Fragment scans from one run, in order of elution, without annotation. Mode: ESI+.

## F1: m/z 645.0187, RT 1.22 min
strong (>30%): 258.1237 268.0411 292.1095 301.1229 332.6821 390.9398 415.1856 421.1530 533.0925 543.1216 553.7902 607.4895 623.9095 643.2401

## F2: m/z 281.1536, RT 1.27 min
strong (>30%): 136.0757
medium (5-30%): 111.0486 111.1077 116.0682 120.0521 121.0632 123.0795 181.0485 183.0860 215.0057 238.9366 281.1562
weak (<5%): 138.0658 148.0427 180.8878 182.0772 205.0483 217.1329 243.1167 254.1762 258.9203 279.1560

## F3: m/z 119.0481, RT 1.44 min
strong (>30%): 78.9850 91.0499 96.9912 100.0730

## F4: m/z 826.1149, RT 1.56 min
strong (>30%): 205.0961 622.0267
medium (5-30%): 143.0716 144.0792 146.0608 170.0583 188.0706 190.0758 206.1034 228.0312 244.9261 276.1425 305.0258 312.8712 376.9419 455.9914 485.0158 572.8552 621.9353 623.0292 631.9279 685.0447

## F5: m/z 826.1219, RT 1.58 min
strong (>30%): 188.0718 205.0965 622.0285
medium (5-30%): 118.0628 144.0855 146.0601 187.8595 245.9357 246.9086 279.1317 289.9380 331.0957 393.9671 407.0264 413.9777 476.0000 540.0027 543.4646 621.9553 623.0271 624.0306 748.0179

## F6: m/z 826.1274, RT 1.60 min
strong (>30%): 205.0952 622.0281
medium (5-30%): 144.0803 188.0650 206.1026 364.1605 413.9867 443.8716 477.9895 558.0205 623.0182
weak (<5%): 197.0735 209.0215 269.9337 336.0239 345.2004 410.9395 455.9869 475.9969 573.1368 640.0470 682.0106

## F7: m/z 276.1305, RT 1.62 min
strong (>30%): 276.1306
medium (5-30%): 112.1091 129.1026 142.1593 152.9567 157.0951 158.0597 186.1162 192.0281 193.0833 198.9451 203.1147 205.0986 229.9799 249.0354 259.1138 262.0805 267.0039 272.0110 274.1721
weak (<5%): 213.9190

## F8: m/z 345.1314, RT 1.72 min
strong (>30%): 327.1232 345.1298
medium (5-30%): 78.0765 118.0829 146.0242 157.0171 195.0719 203.0826 219.0536 257.1010 259.0982 259.1202 281.0474 284.1154 296.8972 298.1763 302.1328 317.9491 327.1948 328.2017 332.1294 343.2825

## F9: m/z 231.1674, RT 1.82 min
strong (>30%): 86.0959 231.1694
medium (5-30%): 107.0897 116.0688 185.1600 186.1683
weak (<5%): 84.0792 86.1224 87.0930 117.0751 118.0879 155.0662 158.0937 186.0544 206.9672 215.0918 222.1623

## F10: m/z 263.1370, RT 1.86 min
strong (>30%): 261.1298 263.1366
weak (<5%): 86.0949 87.0995 114.0540 139.0568 144.0684 147.1227 162.0898 193.0640 201.9683 205.0517 234.9899 238.0897 245.0841 247.0828 250.1477 260.8913

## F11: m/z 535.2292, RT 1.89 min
strong (>30%): 297.0931
medium (5-30%): 201.1223 202.1304 261.1327 295.1344 297.3189 298.0983 343.9721 356.3742 420.9237 452.0481
weak (<5%): 141.0529 197.1221 220.0409 296.1938 339.9906 375.3720 439.7780 450.0276 470.2885 480.1022 532.2012

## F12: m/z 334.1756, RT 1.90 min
strong (>30%): 221.0891 334.1739
medium (5-30%): 86.0952 112.0805 120.0686 124.0388 130.0609 130.0843 131.0661 132.0419 132.1000 157.0738 158.0599 173.0890 175.0914 203.0999 213.1536 227.1598 251.0586 291.0756 303.1295 319.2965

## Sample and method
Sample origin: Homo sapiens
Mass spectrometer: maXis impact HD
This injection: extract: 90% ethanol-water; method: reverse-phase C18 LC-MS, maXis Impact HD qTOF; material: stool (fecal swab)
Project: American Gut Phase 1 - Metabolomics
Keywords: human, stool, fecal, metabolome
